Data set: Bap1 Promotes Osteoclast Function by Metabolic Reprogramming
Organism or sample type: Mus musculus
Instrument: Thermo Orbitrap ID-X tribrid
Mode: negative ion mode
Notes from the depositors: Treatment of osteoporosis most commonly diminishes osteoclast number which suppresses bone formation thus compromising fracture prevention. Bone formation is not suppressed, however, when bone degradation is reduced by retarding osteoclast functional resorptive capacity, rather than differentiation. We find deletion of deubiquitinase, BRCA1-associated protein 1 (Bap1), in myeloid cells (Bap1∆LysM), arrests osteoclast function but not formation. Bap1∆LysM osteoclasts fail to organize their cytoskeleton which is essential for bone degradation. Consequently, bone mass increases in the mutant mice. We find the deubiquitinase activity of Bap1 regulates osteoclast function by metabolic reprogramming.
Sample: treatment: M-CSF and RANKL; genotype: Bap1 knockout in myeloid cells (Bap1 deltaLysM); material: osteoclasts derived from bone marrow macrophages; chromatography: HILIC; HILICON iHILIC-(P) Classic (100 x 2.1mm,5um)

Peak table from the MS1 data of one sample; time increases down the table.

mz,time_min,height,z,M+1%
243.062,8.10,2.9e3,-,-
132.030,8.10,2.6e3,-,-
117.056,8.10,2.1e3,-,-
109.029,8.10,1.9e3,-,-
238.109,8.10,1.8e3,-,-
132.012,8.10,1.7e3,-,-
731.101,8.10,1.5e3,-,-
88.042,8.10,1.3e3,-,-
162.031,8.10,1.3e3,-,-
143.046,8.10,1.3e3,-,-
112.052,8.12,3.2e4,1,5
74.025,8.12,2.9e4,-,-
130.087,8.12,2.5e4,-,-
99.020,8.12,2.2e4,-,-
134.047,8.12,2.1e4,-,-
229.047,8.12,1.9e4,-,-
272.089,8.12,1.9e4,-,-
91.030,8.12,1.6e4,-,-
155.002,8.12,1.6e4,-,-
101.024,8.12,1.6e4,-,-
787.111,8.12,1.5e4,1,42
271.057,8.12,1.4e4,-,-
304.061,8.12,1.4e4,-,-
227.202,8.12,1.4e4,1,15
426.022,8.12,1.1e4,-,-
114.056,8.12,1.1e4,-,-
97.041,8.12,1.1e4,-,-
88.004,8.12,1.0e4,-,-
714.242,8.12,8.9e3,-,-
709.117,8.12,8.8e3,-,-
114.936,8.12,7.8e3,-,-
395.088,8.12,7.6e3,-,-
98.967,8.12,7.3e3,-,-
667.064,8.12,6.8e3,-,-
253.218,8.12,6.6e3,-,-
152.788,8.12,6.5e3,-,-
187.098,8.12,6.4e3,-,-
173.497,8.12,6.4e3,-,-
241.217,8.12,6.2e3,-,-
296.063,8.12,6.1e3,-,-
94.030,8.12,5.6e3,-,-
84.009,8.12,5.6e3,-,-
139.051,8.12,5.1e3,-,-
270.812,8.12,4.8e3,-,-
333.028,8.12,4.8e3,-,-
81.046,8.12,4.8e3,-,-
205.160,8.12,4.6e3,-,-
71.014,8.12,4.5e3,-,-
333.534,8.12,4.2e3,-,-
269.212,8.12,4.1e3,1,23
68.127,8.12,4.1e3,-,-
144.030,8.12,4.0e3,-,-
133.041,8.12,3.9e3,-,-
297.243,8.12,3.8e3,-,-
93.019,8.12,3.7e3,-,-
327.309,8.12,3.7e3,-,-
145.051,8.12,3.7e3,-,-
144.067,8.12,3.6e3,-,-
143.071,8.12,3.6e3,-,-
68.127,8.12,3.6e3,-,-
68.128,8.12,3.3e3,-,-
120.067,8.12,3.3e3,-,-
123.020,8.12,3.3e3,-,-
186.113,8.12,3.1e3,-,-
221.155,8.12,3.1e3,-,-
69.009,8.12,2.9e3,-,-
108.046,8.12,2.9e3,-,-
179.054,8.12,2.9e3,-,-
171.066,8.12,2.9e3,-,-
151.040,8.12,2.9e3,-,-
89.025,8.12,2.9e3,-,-
144.045,8.12,2.8e3,-,-
154.087,8.12,2.7e3,-,-
171.139,8.12,2.6e3,-,-
138.020,8.12,2.5e3,-,-
138.987,8.12,2.5e3,-,-
77.014,8.12,2.4e3,-,-
213.186,8.12,2.3e3,-,-
170.082,8.12,2.1e3,-,-
122.036,8.12,2.0e3,-,-
184.062,8.12,1.9e3,-,-
224.983,8.12,1.9e3,-,-
183.103,8.12,1.8e3,-,-
70.348,8.12,1.8e3,-,-
67.030,8.12,1.7e3,-,-
141.067,8.12,1.7e3,-,-
171.031,8.12,1.7e3,-,-
611.173,8.15,2.8e4,-,-
293.176,8.15,2.5e4,1,18
611.114,8.15,2.3e4,-,-
178.051,8.15,2.2e4,1,10
787.105,8.15,2.1e4,1,30
305.065,8.15,1.9e4,-,-
306.077,8.15,1.8e4,1,12
173.496,8.15,1.5e4,-,-
93.001,8.15,1.5e4,-,-
281.249,8.15,1.5e4,1,26
338.048,8.15,1.4e4,-,-
554.122,8.15,1.4e4,-,-
68.017,8.15,1.4e4,-,-
113.036,8.15,1.4e4,-,-
126.905,8.15,1.3e4,-,-
148.040,8.15,1.2e4,-,-
68.018,8.15,1.1e4,-,-
611.181,8.15,1.1e4,-,-
611.168,8.15,1.0e4,-,-
279.233,8.15,1.0e4,-,-
121.029,8.15,1.0e4,-,-
124.040,8.15,8.1e3,-,-
114.020,8.15,6.6e3,-,-
152.786,8.15,6.2e3,-,-
141.021,8.15,6.0e3,-,-
269.249,8.15,5.4e3,-,-
699.127,8.15,5.3e3,-,-
380.015,8.15,5.1e3,-,-
649.101,8.15,4.6e3,-,-
74.991,8.15,4.4e3,-,-
611.189,8.15,4.1e3,-,-
156.067,8.15,4.1e3,-,-
125.024,8.15,3.8e3,-,-
158.082,8.15,3.6e3,-,-
142.041,8.15,3.6e3,-,-
245.093,8.15,3.4e3,-,-
133.052,8.15,3.2e3,-,-
336.039,8.15,3.1e3,-,-
305.082,8.15,2.9e3,-,-
478.058,8.15,2.8e3,-,-
241.181,8.15,2.8e3,-,-
110.036,8.15,2.7e3,-,-
655.108,8.15,2.6e3,-,-
157.052,8.15,2.6e3,-,-
165.067,8.15,2.5e3,-,-
113.061,8.15,2.3e3,-,-
158.046,8.15,2.3e3,-,-
151.051,8.15,2.3e3,-,-
144.057,8.15,2.3e3,-,-
174.041,8.15,2.2e3,-,-
152.046,8.15,2.2e3,-,-
248.974,8.15,2.0e3,-,-
242.176,8.15,2.0e3,-,-
148.051,8.15,1.9e3,-,-
169.087,8.15,1.9e3,-,-
174.986,8.15,1.8e3,-,-
90.028,8.15,1.8e3,-,-
215.093,8.15,1.7e3,-,-
184.098,8.15,1.6e3,-,-
171.077,8.15,1.4e3,-,-
213.113,8.15,1.4e3,-,-
227.165,8.15,1.4e3,-,-
147.020,8.15,1.4e3,-,-
68.996,8.15,1.4e3,-,-
117.075,8.15,1.3e3,-,-
121.041,8.18,2.0e4,1,9
101.024,8.18,1.4e4,-,-
196.939,8.18,1.0e4,-,-
127.051,8.18,4.7e3,-,-
185.082,8.18,4.3e3,-,-
116.025,8.18,3.3e3,-,-
236.106,8.18,3.3e3,-,-
87.020,8.18,3.0e3,-,-
239.140,8.18,3.0e3,-,-
176.527,8.18,3.0e3,-,-
157.051,8.18,2.9e3,-,-
115.076,8.18,2.7e3,-,-
199.134,8.18,2.3e3,-,-
155.071,8.18,2.1e3,-,-
120.045,8.18,2.0e3,-,-
166.051,8.18,1.7e3,-,-
156.030,8.18,1.6e3,-,-
128.072,8.18,1.5e3,-,-
270.102,8.18,1.5e3,-,-
173.046,8.18,1.4e3,-,-
271.228,8.18,1.3e3,-,-
354.061,8.21,4.3e4,-,-
353.004,8.21,1.5e4,-,-
175.998,8.21,3.6e3,-,-
304.553,8.21,2.8e3,-,-
127.040,8.21,2.1e3,-,-
161.894,8.21,1.4e3,-,-
123.902,8.24,2.8e4,-,-
91.030,8.24,1.4e4,-,-
477.543,8.24,6.0e3,-,-
610.115,8.24,4.0e3,-,-
189.041,8.24,2.1e3,-,-
457.047,8.24,1.7e3,-,-
826.410,8.24,1.6e3,-,-
86.975,8.27,1.2e4,-,-
639.136,8.27,3.4e3,-,-
826.247,8.27,2.3e3,-,-
319.567,8.27,1.8e3,-,-
132.929,8.27,1.7e3,-,-
308.099,8.27,1.7e3,-,-
129.092,8.27,1.7e3,-,-
185.155,8.27,1.3e3,-,-
129.019,8.30,9.2e3,-,-
319.066,8.30,2.7e3,-,-
640.138,8.30,2.7e3,-,-
707.923,8.30,1.5e3,-,-
191.025,8.34,1.8e4,-,-
212.989,8.34,1.3e4,1,9
147.030,8.34,8.0e3,-,-
191.026,8.34,7.5e3,-,-
173.009,8.34,7.0e3,-,-
168.999,8.34,6.9e3,-,-
191.028,8.34,5.5e3,-,-
217.016,8.34,5.3e3,-,-
213.002,8.34,3.8e3,-,-
366.983,8.34,3.4e3,-,-
95.006,8.34,3.1e3,-,-
273.011,8.34,2.7e3,-,-
388.965,8.34,2.1e3,-,-
216.020,8.34,1.8e3,-,-
87.009,8.37,2.3e4,-,-
191.029,8.37,3.3e3,-,-
231.000,8.37,3.2e3,-,-
388.955,8.37,3.0e3,-,-
128.986,8.37,2.0e3,-,-
622.560,8.37,1.8e3,-,-
114.996,8.37,1.5e3,-,-
442.019,8.40,1.8e4,1,10
78.959,8.40,1.2e4,-,-
573.121,8.40,7.9e3,1,25
366.985,8.40,3.2e3,-,-
293.997,8.40,2.3e3,-,-
191.031,8.40,2.3e3,-,-
395.551,8.40,1.8e3,-,-
286.056,8.40,1.8e3,-,-
191.039,8.40,1.5e3,-,-
181.014,8.40,1.4e3,-,-
179.057,8.40,1.2e3,-,-
294.994,8.43,1.2e4,-,-
482.964,8.43,1.0e4,-,-
176.961,8.43,7.3e3,-,-
573.114,8.43,7.0e3,1,28
621.041,8.43,1.6e3,-,-
133.052,8.43,1.5e3,-,-
96.970,8.46,4.2e4,-,-
83.025,8.46,2.5e4,-,-
74.025,8.46,1.9e4,-,-
75.009,8.46,1.7e4,-,-
482.959,8.46,7.7e3,-,-
304.062,8.46,6.0e3,-,-
96.978,8.46,5.6e3,-,-
653.585,8.46,2.9e3,-,-
622.068,8.46,2.7e3,-,-
504.930,8.46,2.3e3,-,-
160.893,8.46,2.1e3,-,-
159.894,8.46,2.0e3,-,-
138.056,8.46,1.8e3,-,-
134.895,8.46,1.8e3,-,-
116.929,8.49,1.6e4,-,-
88.004,8.49,1.0e4,-,-
90.010,8.49,6.9e3,-,-
622.061,8.49,3.3e3,-,-
162.893,8.49,3.0e3,-,-
535.085,8.52,1.4e4,2,49
116.072,8.52,9.8e3,-,-
477.050,8.52,3.7e3,-,-
216.934,8.52,2.5e3,-,-
535.087,8.56,9.7e3,2,68
356.387,8.56,2.6e3,-,-
498.059,8.56,1.5e3,-,-
214.937,8.59,1.7e4,-,-
78.959,8.59,1.2e4,-,-
316.034,8.59,5.0e3,-,-
653.093,8.59,3.6e3,-,-
161.009,8.59,3.3e3,-,-
205.036,8.59,2.0e3,-,-
189.004,8.59,1.5e3,-,-
271.228,8.59,1.5e3,-,-
258.183,8.62,6.3e3,-,-
272.934,8.62,3.4e3,-,-
86.975,8.65,1.6e4,-,-
121.041,8.65,1.6e4,-,-
111.009,8.65,1.3e4,-,-
114.936,8.65,5.5e3,-,-
138.935,8.65,4.9e3,-,-
130.087,8.68,2.3e4,-,-
123.902,8.68,2.2e4,-,-
96.977,8.68,6.0e3,-,-
351.311,8.68,2.4e3,-,-
106.965,8.68,1.9e3,-,-
148.061,8.68,1.7e3,-,-
96.046,8.68,1.2e3,-,-
91.030,8.72,1.7e4,-,-
158.950,8.72,4.6e3,-,-
215.938,8.72,2.2e3,-,-
621.575,8.72,1.7e3,-,-
141.092,8.72,1.2e3,-,-
93.001,8.75,1.7e4,-,-
78.959,8.75,9.9e3,-,-
156.950,8.75,5.2e3,-,-
476.558,8.75,2.6e3,-,-
572.809,8.75,1.7e3,-,-
351.924,8.75,1.3e3,-,-
234.924,8.78,4.2e4,-,-
95.980,8.78,1.0e4,-,-
88.004,8.78,8.8e3,-,-
338.989,8.78,5.1e3,-,-
642.069,8.78,2.9e3,-,-
101.024,8.81,1.3e4,-,-
256.947,8.81,4.8e3,-,-
548.865,8.81,4.7e3,-,-
392.877,8.81,4.1e3,-,-
94.990,8.81,3.9e3,-,-
196.939,8.84,4.0e4,-,-
100.986,8.84,1.9e4,-,-
123.902,8.84,1.8e4,-,-
497.054,8.84,4.6e3,-,-
312.901,8.84,4.1e3,-,-
372.890,8.84,3.3e3,-,-
572.815,8.84,1.6e3,-,-
98.956,8.84,1.5e3,-,-
327.346,8.84,1.5e3,-,-
352.925,8.84,1.2e3,-,-
550.832,8.84,1.2e3,-,-
96.960,8.88,3.2e4,-,-
121.041,8.88,1.7e4,-,-
91.040,8.88,1.0e4,-,-
173.009,8.88,4.5e3,-,-
314.890,8.88,1.7e3,-,-
136.052,8.88,1.6e3,-,-
724.834,8.88,1.2e3,-,-
174.961,8.91,6.2e3,-,-
353.029,8.91,3.8e3,-,-
147.030,8.91,3.6e3,-,-
117.046,8.91,1.5e3,-,-
158.036,8.91,1.5e3,-,-
76.970,8.94,7.0e3,-,-
96.971,8.94,1.2e3,-,-
78.959,8.97,9.5e3,-,-
289.010,8.97,5.1e3,-,-
527.075,8.97,3.9e3,-,-
601.012,8.97,2.3e3,-,-
111.020,9.01,8.2e3,-,-
219.992,9.01,5.6e3,-,-
352.046,9.01,4.9e3,-,-
199.957,9.01,2.1e3,-,-
402.995,9.01,1.7e3,-,-
116.928,9.04,2.3e4,-,-
308.056,9.04,1.9e3,-,-
149.047,9.04,1.9e3,-,-
327.844,9.04,1.5e3,-,-
724.826,9.04,1.3e3,-,-
218.031,9.04,1.3e3,-,-
196.939,9.07,4.1e4,-,-
370.056,9.07,2.7e4,1,10
194.906,9.07,1.8e4,-,-
497.067,9.07,5.3e3,-,-
114.936,9.07,5.0e3,-,-
274.882,9.07,4.8e3,-,-
272.925,9.07,2.3e3,-,-
296.882,9.07,1.9e3,-,-
325.848,9.07,1.4e3,-,-
398.077,9.07,1.3e3,-,-
641.084,9.07,1.2e3,-,-
326.845,9.10,5.2e3,-,-
394.886,9.10,4.5e3,-,-
117.929,9.10,2.5e3,-,-
316.859,9.10,2.3e3,-,-
305.876,9.10,2.0e3,-,-
131.091,9.10,1.9e3,-,-
326.347,9.10,1.7e3,-,-
103.004,9.10,1.2e3,-,-
232.925,9.10,1.2e3,-,-
146.036,9.10,1.2e3,-,-
612.757,9.13,2.1e3,-,-
112.937,9.17,1.9e4,-,-
151.061,9.17,1.7e3,-,-
331.343,9.17,1.3e3,-,-
392.877,9.20,4.0e3,-,-
168.067,9.20,1.4e3,-,-
174.966,9.20,1.3e3,-,-
160.040,9.20,1.2e3,-,-
230.914,9.20,1.2e3,-,-
88.004,9.23,8.0e3,-,-
114.933,9.23,3.6e3,-,-
358.906,9.23,2.7e3,-,-
256.902,9.23,1.4e3,-,-
286.902,9.23,1.3e3,-,-
200.953,9.26,6.8e3,-,-
548.869,9.26,6.2e3,-,-
526.886,9.26,5.2e3,-,-
338.988,9.26,4.7e3,-,-
156.950,9.26,4.5e3,-,-
94.982,9.26,4.2e3,-,-
114.936,9.26,4.2e3,-,-
294.890,9.26,2.9e3,-,-
198.954,9.26,2.8e3,-,-
201.136,9.26,2.6e3,-,-
661.578,9.26,1.8e3,-,-
96.985,9.26,1.7e3,-,-
404.095,9.26,1.7e3,-,-
260.920,9.26,1.2e3,-,-
196.939,9.29,4.1e4,-,-
121.041,9.29,1.8e4,-,-
95.980,9.29,8.9e3,-,-
111.020,9.29,8.8e3,-,-
174.988,9.29,7.8e3,-,-
252.934,9.29,7.2e3,-,-
